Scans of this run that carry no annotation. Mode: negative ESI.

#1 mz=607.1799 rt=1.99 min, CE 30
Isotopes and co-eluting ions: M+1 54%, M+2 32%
{"peak_list": {"531.165": 100,"563.199": 4,"579.354": 3,"580.321": 13,"580.358": 6}}

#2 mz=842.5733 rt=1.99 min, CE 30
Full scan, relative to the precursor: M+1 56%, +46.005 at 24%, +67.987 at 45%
{"peak_list": {"721.484": 5,"738.542": 3,"767.504": 2,"768.549": 100,"780.522": 7,"780.568": 6,"781.590": 2,"782.600": 8,"783.533": 2,"792.544": 6,"824.584": 2,"824.639": 7}}

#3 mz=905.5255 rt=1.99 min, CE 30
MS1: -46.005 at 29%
{"peak_list": {"61.989": 50,"249.184": 67,"275.193": 16,"275.203": 67,"305.083": 17,"379.114": 55,"397.134": 19,"397.149": 62,"415.125": 58,"655.317": 49,"673.368": 49,"752.538": 52,"845.222": 14,"905.529": 100}}

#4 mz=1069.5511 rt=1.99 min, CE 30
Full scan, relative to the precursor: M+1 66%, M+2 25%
{"peak_list": {"1069.554": 100}}

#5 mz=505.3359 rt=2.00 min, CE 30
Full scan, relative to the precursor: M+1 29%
{"peak_list": {"423.286": 32,"478.328": 100,"505.337": 3}}

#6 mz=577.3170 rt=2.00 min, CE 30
{"peak_list": {"263.120": 7,"339.065": 3,"339.083": 10,"341.213": 5,"375.221": 4,"423.282": 6,"424.165": 6,"462.297": 100,"478.327": 19,"490.297": 6,"492.298": 6,"513.247": 5,"532.294": 4,"550.311": 71}}

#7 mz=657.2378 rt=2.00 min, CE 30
{"peak_list": {"577.237": 100,"621.259": 7,"655.397": 7}}

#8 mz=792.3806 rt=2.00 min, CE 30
{"peak_list": {"531.145": 8,"531.164": 13,"587.329": 5,"592.363": 4,"607.180": 100,"619.362": 100,"619.415": 6,"657.497": 25,"671.483": 4,"718.531": 16,"740.542": 4,"742.515": 8,"742.548": 16,"758.530": 5}}

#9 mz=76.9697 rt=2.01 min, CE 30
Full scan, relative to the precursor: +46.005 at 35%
{"peak_list": {"59.968": 100,"76.972": 70}}

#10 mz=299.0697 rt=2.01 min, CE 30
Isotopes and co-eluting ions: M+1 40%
{"peak_list": {"41.999": 14,"59.013": 100,"61.988": 77,"126.060": 24,"157.992": 27,"172.007": 28,"223.025": 97}}

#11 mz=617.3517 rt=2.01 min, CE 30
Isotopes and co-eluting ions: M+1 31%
{"peak_list": {"419.257": 3,"540.309": 5,"558.315": 5,"590.342": 100,"617.352": 62}}

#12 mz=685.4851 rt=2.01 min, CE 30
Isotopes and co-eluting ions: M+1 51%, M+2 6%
{"peak_list": {"59.016": 2,"162.021": 1,"482.419": 13,"578.226": 4,"578.246": 12,"607.159": 3,"685.484": 100}}

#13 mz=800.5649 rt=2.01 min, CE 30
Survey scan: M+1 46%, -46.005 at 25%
{"peak_list": {"726.541": 100,"738.560": 3,"750.538": 15,"800.569": 11}}

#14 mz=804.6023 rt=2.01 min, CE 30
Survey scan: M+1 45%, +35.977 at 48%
{"peak_list": {"281.243": 4,"683.497": 3,"684.494": 3,"730.570": 100,"742.569": 2,"744.545": 2,"752.573": 5,"754.565": 11}}

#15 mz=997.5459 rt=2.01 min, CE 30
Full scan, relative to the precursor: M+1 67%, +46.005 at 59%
{"peak_list": {"61.987": 1,"824.570": 1,"872.393": 1,"937.585": 4,"994.354": 2,"997.555": 100}}

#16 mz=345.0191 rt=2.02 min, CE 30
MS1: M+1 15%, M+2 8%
{"peak_list": {"79.957": 51,"126.060": 2,"138.059": 3,"157.991": 67,"165.057": 4,"172.005": 100,"172.032": 3,"184.062": 2,"250.042": 8,"265.062": 13}}

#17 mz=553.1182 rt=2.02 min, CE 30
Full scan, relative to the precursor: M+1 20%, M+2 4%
{"peak_list": {"111.010": 4,"112.032": 11,"141.018": 6,"155.063": 6,"166.013": 4,"170.071": 7,"182.037": 9,"255.231": 8,"256.076": 21,"286.046": 79,"300.065": 100,"428.074": 3,"442.068": 14,"442.088": 58}}

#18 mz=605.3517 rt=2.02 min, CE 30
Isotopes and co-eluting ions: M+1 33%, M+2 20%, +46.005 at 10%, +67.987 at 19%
{"peak_list": {"490.325": 29,"546.315": 3,"578.341": 100,"578.400": 3,"605.352": 29}}

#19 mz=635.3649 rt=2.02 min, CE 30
{"peak_list": {"152.999": 2,"283.262": 4,"462.291": 27,"558.333": 4,"576.326": 4,"576.344": 3,"578.358": 2,"605.378": 2,"608.349": 100,"608.390": 3,"635.366": 84}}

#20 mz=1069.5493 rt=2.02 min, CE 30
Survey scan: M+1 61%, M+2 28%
{"peak_list": {"1069.557": 100,"1069.906": 1}}

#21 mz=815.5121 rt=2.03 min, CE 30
{"peak_list": {"61.990": 4,"277.217": 5,"278.216": 9,"642.508": 7,"694.462": 8,"695.431": 4,"695.473": 3,"740.524": 4,"741.522": 100,"752.546": 3,"753.513": 5,"753.555": 8,"756.513": 3,"815.515": 22}}

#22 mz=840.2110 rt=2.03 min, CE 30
{"peak_list": {"157.987": 8,"255.237": 7,"607.169": 42,"667.172": 7,"667.198": 99,"667.262": 3,"719.459": 9,"752.554": 12,"766.543": 100,"780.544": 3,"780.581": 28,"781.518": 6,"822.586": 3}}

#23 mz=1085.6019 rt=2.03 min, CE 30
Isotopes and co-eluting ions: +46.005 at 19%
{"peak_list": {"126.055": 21,"153.068": 34,"317.083": 14,"655.327": 23,"673.348": 16,"912.559": 14,"931.528": 60,"1085.608": 100}}

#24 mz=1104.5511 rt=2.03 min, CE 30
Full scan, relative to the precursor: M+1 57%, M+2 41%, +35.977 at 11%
{"peak_list": {"79.958": 11,"172.006": 17,"174.023": 23,"275.201": 10,"345.018": 7,"430.210": 3,"655.321": 42,"655.341": 15,"673.306": 7,"673.343": 14,"931.532": 100,"931.575": 17,"932.533": 8,"1104.547": 14}}

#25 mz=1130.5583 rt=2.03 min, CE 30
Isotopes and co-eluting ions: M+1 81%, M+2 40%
{"peak_list": {"174.024": 5,"275.201": 2,"301.214": 3,"379.118": 3,"397.122": 3,"430.186": 5,"655.296": 4,"673.321": 5,"681.348": 4,"699.357": 4,"957.551": 49,"957.604": 7,"1104.553": 2,"1130.563": 100}}

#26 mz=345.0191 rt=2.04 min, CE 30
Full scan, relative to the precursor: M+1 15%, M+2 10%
{"peak_list": {"79.957": 38,"151.025": 2,"157.991": 48,"172.006": 100,"250.042": 2,"265.059": 8}}

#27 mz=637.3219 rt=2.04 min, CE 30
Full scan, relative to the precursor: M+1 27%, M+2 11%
{"peak_list": {"464.272": 3,"464.307": 100,"557.229": 2,"610.355": 5}}

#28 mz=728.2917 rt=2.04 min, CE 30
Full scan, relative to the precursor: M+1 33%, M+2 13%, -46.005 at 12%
{"peak_list": {"555.278": 100,"555.327": 6}}

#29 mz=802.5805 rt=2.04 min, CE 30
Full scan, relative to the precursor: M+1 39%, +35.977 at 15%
{"peak_list": {"279.231": 3,"728.553": 100,"750.552": 10,"752.555": 25,"784.554": 4}}

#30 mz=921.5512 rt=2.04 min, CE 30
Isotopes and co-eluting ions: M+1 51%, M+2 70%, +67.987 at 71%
{"peak_list": {"172.001": 1,"728.575": 1,"748.523": 12,"748.554": 3,"894.601": 1,"894.641": 2,"903.487": 5,"903.542": 9,"903.580": 4,"921.550": 100}}

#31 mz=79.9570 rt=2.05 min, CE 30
{"peak_list": {"79.959": 100,"79.969": 14}}

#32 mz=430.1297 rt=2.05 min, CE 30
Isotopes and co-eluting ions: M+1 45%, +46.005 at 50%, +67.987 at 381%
{"peak_list": {"61.988": 93,"71.012": 12,"79.955": 12,"89.022": 33,"97.028": 41,"112.039": 51,"157.989": 35,"172.004": 100,"172.010": 27,"216.995": 31,"242.064": 11}}

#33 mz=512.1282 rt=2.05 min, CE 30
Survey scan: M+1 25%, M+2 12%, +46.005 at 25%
{"peak_list": {"61.988": 7,"101.005": 34,"112.038": 80,"128.037": 29,"144.012": 20,"148.004": 92,"162.021": 32,"172.003": 11,"180.023": 79,"223.015": 38,"226.078": 19,"252.043": 100,"276.203": 14}}

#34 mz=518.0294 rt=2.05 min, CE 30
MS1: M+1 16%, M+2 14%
{"peak_list": {"153.065": 3,"157.993": 14,"172.006": 26,"190.015": 8,"265.064": 5,"325.326": 4,"345.020": 100,"436.275": 2}}

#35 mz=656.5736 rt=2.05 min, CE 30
{"peak_list": {"59.016": 21,"191.016": 28,"304.246": 14,"464.301": 26,"464.330": 34,"483.264": 39,"546.350": 37,"577.235": 72,"577.255": 96,"610.291": 49,"629.318": 100,"629.359": 30}}

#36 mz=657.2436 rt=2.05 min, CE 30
{"peak_list": {"513.232": 3,"577.238": 100}}

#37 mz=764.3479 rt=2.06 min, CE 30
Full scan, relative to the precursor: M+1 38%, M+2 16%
{"peak_list": {"393.233": 2,"564.320": 12,"591.338": 100,"657.482": 12,"657.524": 3,"690.505": 13}}

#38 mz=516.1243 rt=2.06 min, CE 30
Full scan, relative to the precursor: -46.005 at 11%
{"peak_list": {"70.030": 13,"120.014": 27,"148.005": 100,"198.038": 32,"198.047": 5,"244.089": 23,"309.082": 13,"492.317": 46}}

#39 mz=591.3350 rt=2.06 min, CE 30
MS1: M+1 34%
{"peak_list": {"375.233": 2,"393.237": 5,"514.288": 8,"532.300": 7,"564.326": 100,"591.339": 52}}

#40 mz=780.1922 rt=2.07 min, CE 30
{"peak_list": {"157.991": 15,"303.227": 3,"531.137": 17,"531.163": 50,"591.340": 77,"607.176": 100,"607.208": 8,"609.167": 8,"730.556": 43}}

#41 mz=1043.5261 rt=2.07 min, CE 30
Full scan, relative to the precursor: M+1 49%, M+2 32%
{"peak_list": {"655.347": 1,"674.338": 2,"716.531": 1,"790.562": 2,"958.541": 1,"983.565": 4,"1043.533": 100}}

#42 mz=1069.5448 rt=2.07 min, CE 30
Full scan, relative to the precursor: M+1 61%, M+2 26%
{"peak_list": {"1043.509": 1,"1066.110": 1,"1069.553": 100}}

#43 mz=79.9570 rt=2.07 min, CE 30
{"peak_list": {"79.958": 100}}

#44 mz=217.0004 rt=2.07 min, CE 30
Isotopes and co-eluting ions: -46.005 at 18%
{"peak_list": {"42.001": 5,"59.014": 100,"79.957": 7,"137.027": 4}}

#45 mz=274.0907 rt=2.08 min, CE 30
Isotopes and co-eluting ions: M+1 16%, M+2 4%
{"peak_list": {"42.000": 9,"66.034": 7,"94.027": 8,"95.011": 11,"109.028": 17,"110.025": 13,"120.007": 13,"138.020": 14,"138.055": 96,"139.034": 8,"150.053": 14,"152.034": 100,"187.999": 13,"216.062": 7}}

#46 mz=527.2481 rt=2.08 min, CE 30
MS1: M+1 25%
{"peak_list": {"101.025": 1,"166.008": 1,"229.194": 1,"253.090": 2,"273.179": 1,"291.191": 1,"331.260": 9,"331.275": 1,"455.240": 3,"464.307": 1,"468.193": 2,"483.212": 28,"527.247": 100}}

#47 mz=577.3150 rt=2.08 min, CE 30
{"peak_list": {"299.036": 8,"305.085": 2,"334.134": 2,"339.075": 6,"393.234": 3,"462.298": 100,"478.279": 7,"489.318": 3,"490.279": 2,"513.226": 3,"527.263": 7,"532.298": 3,"550.313": 83,"577.308": 25}}

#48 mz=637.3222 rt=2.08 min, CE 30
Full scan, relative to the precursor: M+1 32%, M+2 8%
{"peak_list": {"462.291": 3,"464.310": 100,"464.393": 2,"610.362": 5}}

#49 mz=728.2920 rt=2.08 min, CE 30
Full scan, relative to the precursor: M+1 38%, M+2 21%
{"peak_list": {"555.281": 100}}

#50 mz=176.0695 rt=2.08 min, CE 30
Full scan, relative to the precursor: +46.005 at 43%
{"peak_list": {"42.000": 14,"45.001": 20,"116.935": 100}}

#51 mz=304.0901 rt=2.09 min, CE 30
{"peak_list": {"61.989": 21,"66.002": 11,"72.992": 6,"87.004": 13,"144.017": 37,"185.038": 28,"187.021": 9,"215.024": 100,"230.021": 52,"241.025": 16,"259.056": 22}}

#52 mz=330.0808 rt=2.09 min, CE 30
{"peak_list": {"61.990": 94,"97.028": 33,"122.027": 55,"123.009": 25,"138.024": 20,"148.015": 27,"166.008": 29,"166.048": 43,"169.049": 61,"179.039": 56,"194.038": 97,"196.032": 43,"222.040": 79,"225.073": 100}}

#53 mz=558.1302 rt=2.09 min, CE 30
{"peak_list": {"112.040": 23,"156.064": 69,"157.991": 14,"159.986": 12,"172.008": 8,"185.043": 54,"193.043": 4,"210.037": 62,"330.256": 6,"342.119": 29,"345.016": 53,"367.106": 100,"385.127": 31,"387.107": 25}}

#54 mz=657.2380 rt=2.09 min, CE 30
{"peak_list": {"513.249": 3,"577.241": 100,"621.258": 2,"621.378": 2}}

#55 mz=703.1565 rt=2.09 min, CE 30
{"peak_list": {"148.005": 23,"337.101": 68,"349.106": 30,"484.102": 29,"531.160": 61,"531.176": 12,"596.301": 32,"599.211": 33,"607.157": 13,"607.180": 79,"629.417": 100,"643.367": 20,"657.477": 51,"657.496": 75}}

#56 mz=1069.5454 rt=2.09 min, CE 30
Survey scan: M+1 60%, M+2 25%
{"peak_list": {"1069.553": 100}}

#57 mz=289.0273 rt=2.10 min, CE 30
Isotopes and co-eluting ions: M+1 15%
{"peak_list": {"61.988": 100,"72.991": 10,"94.065": 11,"138.049": 2,"138.058": 14,"182.043": 8}}

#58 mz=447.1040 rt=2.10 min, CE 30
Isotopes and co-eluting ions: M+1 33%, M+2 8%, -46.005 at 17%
{"peak_list": {"61.987": 29,"109.029": 20,"113.028": 10,"138.055": 90,"150.055": 23,"152.036": 35,"155.070": 28,"166.042": 12,"188.056": 9,"199.061": 25,"230.015": 19,"242.068": 30,"274.088": 100,"436.274": 46}}

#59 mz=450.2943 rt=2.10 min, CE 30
{"peak_list": {"61.989": 11,"78.965": 12,"140.011": 4,"180.023": 5,"212.054": 5,"234.042": 21,"395.250": 33,"450.291": 100}}

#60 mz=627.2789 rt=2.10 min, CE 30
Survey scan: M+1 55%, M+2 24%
{"peak_list": {"206.992": 1,"328.231": 3,"553.304": 3,"627.283": 100}}

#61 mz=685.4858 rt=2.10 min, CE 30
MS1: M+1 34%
{"peak_list": {"61.987": 2,"168.002": 1,"482.422": 1,"578.242": 11,"603.303": 1,"622.279": 1,"685.487": 100}}

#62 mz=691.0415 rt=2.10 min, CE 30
{"peak_list": {"345.019": 100,"464.301": 28,"464.326": 11,"518.402": 19,"631.174": 12}}

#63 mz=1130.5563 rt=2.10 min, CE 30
{"peak_list": {"397.131": 7,"655.303": 4,"699.377": 9,"957.523": 5,"957.562": 72,"1130.572": 100}}

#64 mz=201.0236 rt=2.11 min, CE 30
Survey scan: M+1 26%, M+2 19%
{"peak_list": {"59.015": 100,"96.965": 7}}

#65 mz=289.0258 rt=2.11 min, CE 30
{"peak_list": {"40.019": 3,"61.989": 100,"72.993": 11,"87.004": 2,"94.064": 8,"96.958": 6,"138.054": 13,"182.044": 18}}

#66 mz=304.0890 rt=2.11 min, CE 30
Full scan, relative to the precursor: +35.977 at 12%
{"peak_list": {"57.976": 28,"125.025": 14,"144.017": 15,"169.038": 16,"197.039": 35,"213.029": 36,"215.015": 27,"215.041": 46,"229.025": 14,"230.042": 76,"241.016": 82,"242.033": 97,"258.054": 100,"259.062": 40}}

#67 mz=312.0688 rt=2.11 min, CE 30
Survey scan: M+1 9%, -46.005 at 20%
{"peak_list": {"57.976": 20,"59.014": 26,"94.982": 8,"95.060": 17,"122.980": 100,"139.053": 41,"194.045": 24,"197.061": 30,"241.052": 13}}

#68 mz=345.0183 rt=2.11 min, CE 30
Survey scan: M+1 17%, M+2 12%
{"peak_list": {"79.956": 31,"157.989": 22,"172.005": 100,"228.073": 2,"250.039": 4,"265.063": 4}}

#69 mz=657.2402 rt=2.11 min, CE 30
{"peak_list": {"513.244": 3,"577.242": 100}}

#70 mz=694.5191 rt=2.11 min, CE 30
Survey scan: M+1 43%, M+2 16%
{"peak_list": {"521.286": 10,"577.220": 11,"609.184": 28,"667.516": 100,"694.525": 47}}

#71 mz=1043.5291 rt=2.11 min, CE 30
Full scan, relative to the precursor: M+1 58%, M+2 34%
{"peak_list": {"275.193": 1,"667.508": 1,"707.370": 1,"983.518": 1,"983.570": 1,"1043.537": 100}}

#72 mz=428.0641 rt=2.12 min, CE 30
{"peak_list": {"61.988": 75,"80.962": 14,"122.026": 11,"143.036": 12,"153.068": 19,"172.010": 49,"182.043": 21,"237.034": 100,"237.048": 26,"255.028": 19,"255.040": 27,"255.234": 25,"284.063": 17,"311.085": 23}}

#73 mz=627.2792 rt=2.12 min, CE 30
{"peak_list": {"112.037": 1,"267.268": 2,"345.021": 1,"375.228": 1,"464.306": 3,"533.177": 1,"540.312": 1,"627.280": 100}}

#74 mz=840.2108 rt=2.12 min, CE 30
{"peak_list": {"303.230": 8,"531.161": 23,"607.172": 87,"627.273": 9,"667.198": 95,"766.513": 22,"766.551": 100,"766.582": 5,"766.609": 17,"778.537": 10,"780.147": 8,"780.590": 49,"790.532": 12,"790.567": 8}}

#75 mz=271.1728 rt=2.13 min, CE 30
{"peak_list": {"84.024": 46,"85.031": 23,"253.170": 100}}

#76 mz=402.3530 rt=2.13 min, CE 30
{"peak_list": {"57.976": 39,"59.015": 91,"61.989": 100,"129.990": 19,"134.045": 88}}

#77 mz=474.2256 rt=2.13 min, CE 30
{"peak_list": {"61.989": 14,"100.004": 2,"126.056": 7,"135.986": 9,"138.053": 14,"192.005": 8,"238.071": 6,"265.144": 13,"281.246": 100,"349.092": 8}}

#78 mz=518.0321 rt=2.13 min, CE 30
{"peak_list": {"150.004": 30,"157.991": 20,"171.997": 23,"265.061": 17,"345.004": 13,"345.026": 100,"436.289": 33}}

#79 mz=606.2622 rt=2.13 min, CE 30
{"peak_list": {"61.989": 100,"201.064": 9,"224.110": 10,"283.234": 22,"327.219": 59,"403.093": 52,"491.328": 51,"491.351": 14,"507.324": 15,"546.338": 76,"579.319": 31,"579.344": 86}}

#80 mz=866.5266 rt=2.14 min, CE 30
{"peak_list": {"303.234": 2,"577.249": 9,"745.456": 5,"745.494": 5,"748.501": 4,"748.523": 19,"748.550": 9,"791.537": 7,"792.545": 100,"792.607": 10,"792.622": 9,"866.530": 9}}

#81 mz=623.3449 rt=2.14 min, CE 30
{"peak_list": {"61.988": 8,"327.232": 6,"330.246": 7,"342.095": 5,"502.301": 10,"549.356": 9,"578.217": 9,"578.295": 6,"579.219": 24,"579.244": 100,"595.388": 8,"596.366": 14,"596.389": 12,"623.353": 4}}

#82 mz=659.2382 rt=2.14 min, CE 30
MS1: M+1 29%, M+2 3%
{"peak_list": {"577.243": 100,"579.246": 33,"621.263": 2}}

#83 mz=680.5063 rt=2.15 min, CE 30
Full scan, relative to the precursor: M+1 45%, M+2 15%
{"peak_list": {"653.497": 100,"680.508": 67}}

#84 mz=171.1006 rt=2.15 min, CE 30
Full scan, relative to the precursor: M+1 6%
{"peak_list": {"99.083": 100}}

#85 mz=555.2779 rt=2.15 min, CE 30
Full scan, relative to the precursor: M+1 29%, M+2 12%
{"peak_list": {"225.006": 1,"555.283": 100}}

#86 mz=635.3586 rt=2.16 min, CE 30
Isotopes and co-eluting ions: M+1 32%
{"peak_list": {"283.257": 2,"462.294": 5,"558.314": 2,"576.322": 3,"608.354": 90,"635.363": 100}}

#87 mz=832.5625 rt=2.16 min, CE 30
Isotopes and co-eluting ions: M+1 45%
{"peak_list": {"303.233": 2,"659.506": 3,"711.525": 3,"744.475": 7,"744.513": 4,"750.539": 29,"758.549": 4,"758.601": 18,"780.579": 14,"780.613": 5,"782.587": 3,"800.535": 18,"800.569": 3,"832.567": 100}}

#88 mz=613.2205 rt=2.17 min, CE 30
{"peak_list": {"61.990": 2,"317.199": 2,"522.181": 2,"537.199": 12,"537.231": 4,"540.203": 3,"555.254": 6,"555.280": 18,"555.307": 3,"581.194": 11,"613.226": 100}}

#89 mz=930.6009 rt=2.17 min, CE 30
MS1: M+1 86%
{"peak_list": {"327.230": 19,"811.510": 5,"856.569": 100,"930.599": 18}}

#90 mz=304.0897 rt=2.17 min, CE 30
{"peak_list": {"57.033": 14,"61.990": 91,"65.997": 7,"145.043": 11,"162.093": 35,"201.032": 13,"229.022": 70,"241.035": 100,"258.055": 15,"276.101": 15}}

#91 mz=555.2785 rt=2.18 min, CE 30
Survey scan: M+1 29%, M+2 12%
{"peak_list": {"225.007": 1,"555.282": 100}}

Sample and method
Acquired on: ABI Sciex 6600 TripleTOF
Sample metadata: method: HILIC, negative mode; run type: pooled QC; chromatography: HILIC; ACQUITY UPLC BEH Amide (100 x 2.1mm,1.7um); sample source: holobiont; material: Holobiont
Project: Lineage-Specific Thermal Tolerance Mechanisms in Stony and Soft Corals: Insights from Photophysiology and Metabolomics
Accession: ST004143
